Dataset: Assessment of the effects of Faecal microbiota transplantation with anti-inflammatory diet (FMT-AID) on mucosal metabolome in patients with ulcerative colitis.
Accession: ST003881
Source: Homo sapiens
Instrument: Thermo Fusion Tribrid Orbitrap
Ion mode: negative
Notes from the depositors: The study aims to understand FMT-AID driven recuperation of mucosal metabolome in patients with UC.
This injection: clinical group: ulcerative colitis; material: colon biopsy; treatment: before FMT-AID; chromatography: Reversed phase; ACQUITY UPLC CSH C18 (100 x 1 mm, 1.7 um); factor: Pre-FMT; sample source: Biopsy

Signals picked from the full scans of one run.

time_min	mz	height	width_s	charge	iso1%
9.11	387.0546	2.2e4	41	-	-
9.11	396.8911	1.8e4	78	-	-
9.11	330.8993	1.3e4	64	-	-
9.11	148.9389	1.2e4	73	-	-
9.11	333.1381	1.2e4	41	-	-
9.11	389.1645	1.0e4	9	-	-
9.14	169.0869	7.6e4	18	-	-
9.14	417.1956	3.4e4	50	-	-
9.14	412.1802	2.8e4	50	-	-
9.14	235.0977	2.4e4	9	-	-
9.14	299.9193	1.7e4	82	-	-
9.14	112.9989	1.7e4	70	-	-
9.14	467.2486	1.1e4	18	-	-
9.14	557.2799	1.1e4	7	-	-
9.14	293.0781	9.3e3	12	-	-
9.17	417.1556	7.1e4	14	1	21
9.17	325.1660	7.1e4	9	-	-
9.17	230.9970	6.4e4	57	-	-
9.17	429.1954	5.5e4	57	-	-
9.17	328.9039	3.0e4	96	-	-
9.17	386.1726	2.2e4	71	-	-
9.17	289.0695	1.9e4	9	-	-
9.17	255.0728	1.8e4	9	-	-
9.17	322.8869	1.8e4	258	-	-
9.17	267.0876	1.7e4	11	-	-
9.17	203.1289	1.5e4	34	-	-
9.17	428.1833	1.4e4	37	-	-
9.17	525.2533	1.3e4	34	-	-
9.17	360.1853	1.3e4	48	-	-
9.17	445.2267	1.3e4	59	-	-
9.17	587.3263	1.3e4	48	-	-
9.17	394.1989	1.1e4	73	-	-
9.17	238.0776	1.0e4	39	-	-
9.17	369.1546	9.2e3	12	-	-
9.17	285.1709	8.3e3	14	-	-
9.20	419.1844	6.5e4	7	-	-
9.20	485.2217	5.4e4	34	-	-
9.20	225.1497	3.6e4	7	-	-
9.20	237.1136	3.5e4	7	-	-
9.20	383.2077	3.2e4	7	-	-
9.20	291.1603	3.1e4	7	-	-
9.20	349.2021	2.9e4	16	-	-
9.20	353.1988	2.2e4	20	-	-
9.20	446.1938	1.8e4	53	-	-
9.20	262.9119	1.6e4	111	-	-
9.20	130.9288	1.2e4	94	-	-
9.20	512.2681	1.2e4	36	-	-
9.23	289.1059	6.9e4	7	-	-
9.23	357.0933	5.7e4	7	-	-
9.23	415.1799	3.8e4	50	-	-
9.23	199.1340	2.1e4	14	-	-
9.23	371.2439	1.7e4	16	-	-
9.23	444.2146	1.2e4	23	-	-
9.23	398.1725	1.1e4	14	-	-
9.23	625.2617	1.1e4	9	-	-
9.26	335.1016	8.2e4	9	-	-
9.26	357.0618	3.7e4	9	-	-
9.26	297.1347	3.1e4	11	-	-
9.26	411.2389	3.0e4	14	-	-
9.26	431.2110	2.3e4	59	-	-
9.26	498.2894	9.1e3	16	-	-
9.29	453.1324	5.4e4	9	-	-
9.29	437.2156	5.2e4	11	-	-
9.29	272.1869	5.1e4	7	-	-
9.29	553.3210	4.7e4	34	1	35
9.29	431.2287	3.3e4	7	-	-
9.29	511.2736	3.1e4	34	-	-
9.29	525.2895	3.0e4	27	-	-
9.29	399.2025	2.3e4	7	-	-
9.29	344.1572	1.6e4	34	-	-
9.29	309.1747	1.4e4	37	-	-
9.32	535.3101	5.8e4	32	-	-
9.32	427.1798	5.6e4	46	-	-
9.32	549.2894	5.3e4	30	1	35
9.32	317.0668	5.3e4	37	-	-
9.32	401.2005	5.2e4	48	1	26
9.32	507.3328	4.9e4	30	1	34
9.32	294.1839	4.8e4	9	-	-
9.32	487.2373	4.5e4	34	1	23
9.32	451.2315	3.2e4	11	-	-
9.32	393.2284	2.9e4	14	-	-
9.32	189.1285	2.8e4	7	-	-
9.32	527.2688	2.5e4	34	-	-
9.32	480.1513	2.5e4	12	-	-
9.32	326.9035	2.1e4	89	-	-
9.32	257.1396	2.0e4	23	-	-
9.32	429.2495	1.9e4	7	-	-
9.32	569.3163	1.7e4	34	-	-
9.32	539.3419	1.7e4	16	-	-
9.32	541.3207	1.6e4	23	-	-
9.32	302.6336	1.6e4	36	-	-
9.32	537.2895	1.6e4	36	-	-
9.32	213.1497	1.6e4	23	-	-
9.32	529.2843	1.5e4	32	-	-
9.32	411.1486	1.5e4	55	-	-
9.32	555.3367	1.5e4	23	-	-
9.32	329.1145	1.5e4	7	-	-
9.32	583.2951	1.5e4	50	-	-
9.32	541.2845	1.4e4	36	-	-
9.32	211.1340	1.4e4	14	-	-
9.32	461.1651	1.4e4	9	-	-
9.32	515.2688	1.3e4	23	-	-
9.32	569.2795	1.1e4	16	-	-
9.32	521.2944	1.0e4	9	-	-
9.35	239.0926	7.7e4	7	-	-
9.35	209.1547	6.4e4	7	-	-
9.35	393.1954	6.3e4	193	-	-
9.35	413.1642	5.6e4	46	-	-
9.35	443.2111	5.0e4	43	-	-
9.35	413.2006	4.9e4	52	-	-
9.35	177.0920	4.6e4	7	-	-
9.35	90.9942	4.0e4	46	-	-
9.35	423.2519	3.7e4	27	-	-
9.35	515.3049	3.1e4	27	-	-
9.35	279.1603	3.0e4	7	-	-
9.35	553.2847	1.6e4	27	-	-
9.35	271.1553	1.4e4	23	-	-
9.35	397.2275	1.3e4	7	-	-
9.35	407.1750	1.3e4	57	-	-
9.35	383.1899	1.3e4	20	-	-
9.35	497.2584	1.2e4	14	-	-
9.35	378.1099	1.1e4	29	-	-
9.35	411.1852	1.0e4	25	-	-
9.35	425.2007	1.0e4	18	-	-
9.35	409.2360	9.9e3	11	-	-
9.35	384.1487	9.8e3	11	-	-
9.38	510.2531	8.3e4	25	1	27
9.38	431.1711	7.6e4	7	-	-
9.38	419.2051	7.1e4	7	1	24
9.38	415.2162	4.7e4	34	-	-
9.38	565.2844	3.8e4	45	1	31
9.38	327.2178	2.0e4	18	-	-
9.38	573.3107	1.6e4	29	-	-
9.38	91.0138	1.3e4	11	-	-
9.38	238.0722	1.3e4	7	-	-
9.38	429.1592	1.2e4	62	-	-
9.38	392.1833	1.2e4	34	-	-
9.38	555.3000	1.2e4	27	-	-
9.38	597.3041	1.1e4	14	-	-
9.38	285.1709	9.3e3	9	-	-
9.41	447.2060	6.6e4	57	-	-
9.41	461.3274	6.0e4	25	1	33
9.41	372.1933	4.7e4	39	-	-
9.41	247.1705	4.0e4	7	-	-
9.41	420.1875	3.1e4	7	-	-
9.41	513.2893	3.1e4	23	-	-
9.41	441.2505	1.7e4	9	-	-
9.41	571.2914	1.7e4	29	-	-
9.41	426.1893	1.5e4	29	-	-
9.41	283.1916	1.4e4	16	-	-
9.41	385.2055	1.2e4	11	-	-
9.41	301.1659	1.2e4	11	-	-
9.41	337.1659	1.1e4	11	-	-
9.41	232.9319	1.0e4	103	-	-
9.44	267.1141	4.3e4	9	-	-
9.44	383.2076	3.2e4	7	-	-
9.44	499.1642	3.0e4	7	-	-
9.44	118.9326	1.4e4	290	-	-
9.44	100.9258	1.1e4	11	-	-
9.44	148.9389	1.1e4	7	-	-
9.44	307.1550	1.0e4	7	-	-
9.47	430.2081	6.0e4	7	-	-
9.47	173.5381	5.4e4	9	-	-
9.47	241.1446	3.5e4	11	-	-
9.47	185.1183	2.4e4	9	-	-
9.47	420.2808	2.2e4	9	-	-
9.47	114.9897	9.0e3	9	-	-
9.50	187.1339	6.9e4	9	-	-
9.50	191.1078	5.7e4	7	-	-
9.50	105.0623	3.3e4	9	-	-
9.50	172.9579	2.1e4	20	-	-
9.50	307.0979	1.3e4	7	-	-
9.53	464.2766	5.6e4	11	1	25
9.53	315.1814	4.0e4	7	-	-
9.53	795.5041	3.8e4	7	-	-
9.53	311.1860	3.0e4	18	-	-
9.53	207.1391	2.0e4	7	-	-
9.56	785.4750	7.9e4	11	1	51
9.56	686.4212	6.6e4	13	1	47
9.56	173.5386	4.6e4	21	-	-
9.56	700.4373	4.2e4	13	1	41
9.56	672.4061	2.8e4	11	-	-
9.56	640.4011	2.2e4	13	-	-
9.59	377.1583	8.2e4	7	-	-
9.59	227.1290	6.7e4	14	-	-
9.59	195.1391	5.3e4	7	-	-
9.59	331.1497	3.6e4	7	-	-
9.59	211.1340	2.4e4	11	-	-
9.59	445.1474	1.7e4	9	-	-
9.59	323.1863	1.7e4	7	-	-
9.62	355.1613	5.3e4	9	-	-
9.62	417.0730	5.2e4	11	-	-
9.62	210.0772	4.9e4	7	-	-
9.62	353.1278	4.7e4	14	-	-
9.62	287.2230	3.7e4	36	-	-
9.62	356.1714	3.7e4	7	-	-
9.62	355.1762	3.6e4	7	-	-
9.62	393.1013	2.9e4	7	-	-
9.62	407.1153	2.0e4	7	-	-
9.62	371.1386	1.7e4	7	-	-
